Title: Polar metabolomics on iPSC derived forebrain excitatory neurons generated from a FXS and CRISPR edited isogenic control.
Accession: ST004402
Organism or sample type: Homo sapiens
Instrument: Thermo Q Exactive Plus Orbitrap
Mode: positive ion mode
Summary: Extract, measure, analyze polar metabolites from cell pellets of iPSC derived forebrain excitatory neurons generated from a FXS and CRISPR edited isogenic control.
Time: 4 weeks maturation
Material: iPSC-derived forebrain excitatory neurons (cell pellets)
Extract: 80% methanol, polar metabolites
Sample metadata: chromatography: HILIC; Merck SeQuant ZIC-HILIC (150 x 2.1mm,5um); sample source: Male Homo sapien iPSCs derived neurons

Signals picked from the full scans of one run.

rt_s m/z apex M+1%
510 115.123 9.9e4 -
510 209.038 6.4e4 -
510 152.082 6.0e4 -
510 141.102 4.9e4 -
512 272.171 1.0e5 -
512 118.082 8.9e4 -
512 158.986 8.9e4 -
512 533.157 8.3e4 -
512 136.076 6.6e4 -
513 87.044 3.6e5 -
513 155.043 1.5e5 -
513 268.104 1.2e5 -
513 153.066 8.0e4 -
513 116.034 6.2e4 -
513 158.117 6.0e4 -
513 204.066 5.9e4 -
513 160.097 5.1e4 -
513 323.081 3.3e4 -
513 141.139 2.9e4 -
515 139.123 3.8e5 14
515 381.079 2.5e5 -
515 177.025 2.1e5 -
515 87.056 2.1e5 -
515 103.087 1.1e5 -
515 246.181 8.0e4 -
515 213.160 7.3e4 -
515 360.150 6.8e4 -
515 151.097 6.8e4 -
515 212.128 5.2e4 -
515 344.066 4.7e4 -
515 137.059 4.4e4 -
515 213.022 4.2e4 -
515 126.103 3.5e4 -
515 169.142 3.2e4 -
516 74.061 4.8e5 -
516 473.119 2.1e5 -
516 172.060 2.0e5 -
516 242.079 1.3e5 -
516 212.053 1.2e5 -
516 141.051 1.0e5 -
516 157.988 9.2e4 -
516 137.082 6.0e4 -
516 416.373 5.0e4 -
516 115.050 4.5e4 -
516 106.053 3.9e4 -
516 387.087 3.5e4 -
516 166.046 3.4e4 -
517 112.051 1.1e5 -
517 220.133 9.4e4 -
517 118.091 8.6e4 -
517 167.081 6.3e4 -
517 100.040 5.7e4 -
517 164.029 5.6e4 -
517 240.142 5.3e4 -
517 163.087 3.7e4 -
517 128.107 3.6e4 -
517 168.102 3.6e4 -
519 128.954 2.0e5 -
519 203.223 1.5e5 -
519 365.207 5.9e4 -
519 252.144 5.6e4 -
519 405.199 5.0e4 -
519 183.149 4.8e4 -
519 170.092 4.3e4 -
519 200.041 3.8e4 -
520 139.018 4.5e5 -
520 156.042 2.0e5 -
520 166.098 4.9e4 -
520 198.124 4.4e4 -
520 121.076 4.0e4 -
520 95.086 3.8e4 -
520 112.112 3.7e4 -
520 225.016 3.7e4 -
520 144.927 3.7e4 -
520 174.149 3.6e4 -
520 182.129 3.4e4 -
522 111.092 4.6e5 -
522 150.014 2.9e5 -
522 361.183 1.7e5 -
522 279.159 1.3e5 -
522 202.071 1.3e5 -
522 241.154 1.2e5 -
522 140.082 9.4e4 -
522 374.036 9.2e4 -
522 104.067 8.8e4 -
522 232.040 7.4e4 -
522 85.076 6.1e4 -
522 142.948 5.4e4 -
522 138.091 4.9e4 -
522 446.168 4.1e4 -
522 197.129 3.8e4 -
522 236.164 3.0e4 -
523 128.071 3.8e5 -
523 88.040 3.2e5 -
523 352.055 1.6e5 -
523 142.134 1.2e5 -
523 226.082 1.2e5 -
523 135.077 4.0e4 -
523 138.055 3.8e4 -
523 461.138 3.6e4 -
523 254.175 3.6e4 -
523 175.090 3.6e4 -
523 179.093 3.0e4 -
525 192.024 3.3e5 -
525 88.048 2.8e5 -
525 156.082 1.5e5 -
525 156.070 1.4e5 -
525 212.104 1.0e5 -
525 291.050 1.0e5 -
525 161.096 9.7e4 -
525 179.048 8.7e4 -
525 269.211 5.8e4 -
525 210.112 5.6e4 -
525 233.124 5.5e4 -
525 346.047 5.2e4 -
525 150.077 5.1e4 -
525 156.138 4.7e4 -
525 193.095 4.6e4 -
525 149.071 4.3e4 -
525 193.122 3.3e4 -
526 157.074 3.0e5 -
526 111.069 1.1e5 -
526 317.083 1.0e5 -
526 122.081 9.8e4 -
526 275.072 9.3e4 -
526 315.158 9.1e4 -
526 227.034 7.8e4 -
526 339.065 5.9e4 -
526 172.133 5.6e4 -
526 167.154 5.5e4 -
526 149.096 4.3e4 -
526 94.066 4.1e4 -
528 112.087 3.6e5 -
528 93.045 2.7e5 -
528 180.033 1.2e5 -
528 212.085 1.2e5 -
528 361.055 1.2e5 -
528 170.042 1.0e5 -
528 367.059 1.0e5 -
528 216.170 8.4e4 -
528 105.068 6.8e4 -
528 151.087 6.3e4 -
528 82.053 6.2e4 -
528 101.060 5.9e4 -
528 126.092 5.6e4 -
528 192.138 5.4e4 -
528 271.143 4.7e4 -
528 170.081 3.4e4 -
529 74.061 4.4e5 -
529 250.093 4.0e5 -
529 179.154 2.1e5 -
529 328.111 1.9e5 -
529 214.099 1.6e5 -
529 214.083 1.5e5 -
529 208.064 1.4e5 -
529 345.078 1.3e5 -
529 260.027 1.3e5 -
529 212.106 1.0e5 -
529 417.049 1.0e5 -
529 215.094 8.3e4 -
529 239.106 8.2e4 -
529 182.165 8.0e4 -
529 214.012 6.8e4 -
529 208.133 5.8e4 -
529 165.102 5.5e4 -
529 155.081 4.9e4 -
529 83.086 4.5e4 -
529 148.087 3.8e4 -
530 306.129 4.7e5 -
530 266.123 1.9e5 -
530 131.034 1.4e5 -
530 389.051 1.4e5 -
530 411.033 1.2e5 -
530 245.113 1.1e5 -
530 126.066 1.0e5 -
530 340.028 8.6e4 -
530 244.165 8.2e4 -
530 246.156 7.2e4 -
530 195.003 7.0e4 -
530 82.066 6.1e4 -
530 388.342 5.9e4 -
530 303.067 4.5e4 -
532 329.149 3.3e5 -
532 98.984 3.2e5 -
533 403.085 4.6e5 25
533 421.111 1.8e5 -
533 572.116 1.7e5 -
533 85.029 1.2e5 -
533 101.035 1.2e5 -
533 110.075 7.0e4 -
535 298.097 2.6e5 -
535 284.032 2.0e5 -
535 145.097 1.5e5 -
535 301.127 1.2e5 -
535 119.058 7.4e4 -
536 184.045 3.3e5 -
536 564.156 1.0e5 -
538 159.077 2.1e5 -
538 116.034 1.3e5 -
538 381.091 1.3e5 -
538 172.113 1.0e5 -
538 80.973 9.4e4 -
539 390.124 2.7e5 -
539 582.210 1.8e5 -
539 185.293 1.4e5 -
539 176.103 1.2e5 -
540 480.653 2.7e5 -
540 297.588 1.5e5 -
540 264.047 1.4e5 -
540 91.784 1.2e5 -
542 477.645 2.8e5 -
542 386.112 2.5e5 -
542 428.108 2.5e5 -
542 140.011 2.3e5 -
542 198.088 9.5e4 -
542 138.103 7.9e4 -
543 378.124 3.8e5 -
543 114.092 3.5e5 -
543 166.026 2.0e5 -
543 117.103 1.4e5 -
545 184.091 4.9e5 -
545 579.230 1.4e5 -
545 71.073 1.1e5 -
545 118.091 1.0e5 -
546 397.104 2.9e5 -
546 449.088 2.3e5 -
546 294.580 2.2e5 -
546 592.161 1.7e5 -
546 265.079 1.7e5 -
546 405.095 1.6e5 -
548 91.030 1.5e5 -
548 203.046 1.3e5 -
548 600.208 1.0e5 -
549 184.046 3.1e5 -
549 221.186 1.4e5 -
549 142.134 1.1e5 -
549 213.094 9.3e4 -
550 417.142 2.9e5 -
550 473.138 7.7e4 -
550 139.988 7.1e4 -
550 118.123 5.8e4 -
552 439.073 1.5e5 -
552 281.057 9.0e4 -
552 79.042 8.0e4 -
553 399.080 7.6e4 -
555 112.051 1.7e5 -
555 428.036 1.6e5 -
555 278.087 1.5e5 -
555 88.113 9.7e4 -
555 105.045 8.3e4 -
556 296.097 3.1e5 -
556 417.091 2.7e5 -
556 263.054 1.7e5 -
556 214.099 1.1e5 -
556 628.127 9.6e4 -
556 397.156 7.7e4 -
556 297.132 7.0e4 -
556 149.096 6.4e4 -
556 258.110 5.3e4 -
556 203.175 3.9e4 -
558 423.079 4.8e5 -
558 315.143 1.1e5 -
558 343.164 1.0e5 -
558 405.009 9.8e4 -
558 126.055 9.4e4 -
558 325.154 8.4e4 -
558 275.039 6.1e4 -
558 137.071 4.6e4 -
558 115.050 4.1e4 -
558 82.066 4.0e4 -
559 608.089 3.1e5 29
559 136.048 2.2e5 -
559 445.061 1.9e5 -
559 245.113 1.9e5 -
559 290.020 1.4e5 -
559 263.049 1.2e5 -
559 213.040 9.6e4 -
559 192.033 5.7e4 -
559 168.066 5.1e4 -
559 159.100 4.2e4 -
559 111.044 3.1e4 -
560 204.087 3.2e5 -
560 234.025 3.0e5 -
560 138.055 1.9e5 -
560 237.996 1.6e5 -
560 115.063 1.4e5 -
560 630.071 7.8e4 -
560 212.084 7.7e4 -
560 400.147 6.4e4 -
560 120.091 6.3e4 -
560 291.016 5.5e4 -
560 96.064 4.7e4 -
560 163.076 3.6e4 -
562 156.991 1.7e5 -
562 209.033 6.6e4 -
562 105.074 4.1e4 -
562 262.103 3.9e4 -
563 106.052 1.2e5 -
565 417.143 3.1e5 11
565 228.037 1.6e5 -
565 310.113 8.2e4 -
565 164.930 5.2e4 -
565 548.171 5.2e4 -
565 495.120 4.7e4 -
565 122.007 4.5e4 -
565 166.064 4.2e4 -
565 251.054 4.1e4 -
565 405.199 4.0e4 -
565 326.014 3.5e4 -
565 73.085 3.3e4 -
565 95.086 3.0e4 -
565 184.109 2.5e4 -
566 128.954 2.5e5 -
566 203.223 1.2e5 -
566 125.038 1.1e5 -
566 146.165 9.5e4 -
566 158.986 7.0e4 -
566 252.048 6.0e4 -
566 461.139 4.7e4 -
566 129.139 4.6e4 -
566 199.015 3.7e4 -
566 201.160 3.0e4 -
566 183.995 3.0e4 -
566 300.195 3.0e4 -
566 254.175 2.8e4 -
568 445.165 3.5e5 15
568 97.992 3.2e5 -
568 141.051 1.4e5 -
568 576.193 5.3e4 -
568 115.964 4.4e4 -
568 656.252 3.9e4 -
568 191.066 3.7e4 -
568 140.068 3.1e4 -
568 345.090 2.8e4 -
569 178.059 2.1e5 -
569 231.098 2.0e5 -
569 157.988 8.3e4 -
569 339.264 4.2e4 -
569 116.062 4.0e4 -
569 128.082 3.9e4 -
569 156.981 3.5e4 -
571 365.105 1.0e5 -
571 369.056 9.1e4 -
571 239.014 9.1e4 -
571 156.084 7.0e4 -
571 284.171 4.1e4 -
571 157.028 3.9e4 -
571 149.060 3.7e4 -
571 163.098 3.0e4 -
572 111.056 3.3e5 -
572 185.990 2.9e5 -
572 120.102 1.3e5 -
572 157.074 1.1e5 -
572 205.022 8.8e4 -
572 262.151 7.7e4 -
572 312.178 7.2e4 -
572 207.972 6.6e4 -
572 89.108 5.8e4 -
572 241.985 5.2e4 -
572 220.040 3.3e4 -
572 197.129 3.2e4 -
572 283.165 2.5e4 -
572 133.097 2.4e4 -
572 175.119 2.3e4 -
574 347.074 1.7e5 -
574 220.004 7.0e4 -
574 118.091 6.8e4 -
574 348.991 6.6e4 -
574 111.069 4.6e4 -
574 112.112 4.1e4 -
574 289.162 3.9e4 -
574 262.026 3.9e4 -
574 204.134 3.9e4 -
574 353.062 2.9e4 -
574 199.108 2.8e4 -
574 143.154 2.5e4 -
574 155.082 2.3e4 -
575 327.009 2.1e5 -
575 325.092 2.0e5 -
575 343.012 1.3e5 -
575 93.045 1.3e5 -
575 277.139 1.2e5 -
575 232.140 9.7e4 -
575 221.000 8.0e4 -
575 468.029 7.1e4 -
575 364.994 6.5e4 -
575 168.077 5.9e4 -
575 446.033 4.8e4 -
575 320.992 4.5e4 -
575 188.129 3.4e4 -
576 424.064 2.8e5 -
576 353.114 1.2e5 -
576 446.046 1.2e5 -
576 466.021 8.8e4 -
576 488.003 6.4e4 -
576 462.011 5.1e4 -
576 82.053 4.1e4 -
576 184.090 3.7e4 -
576 161.993 3.1e4 -
576 235.092 3.1e4 -
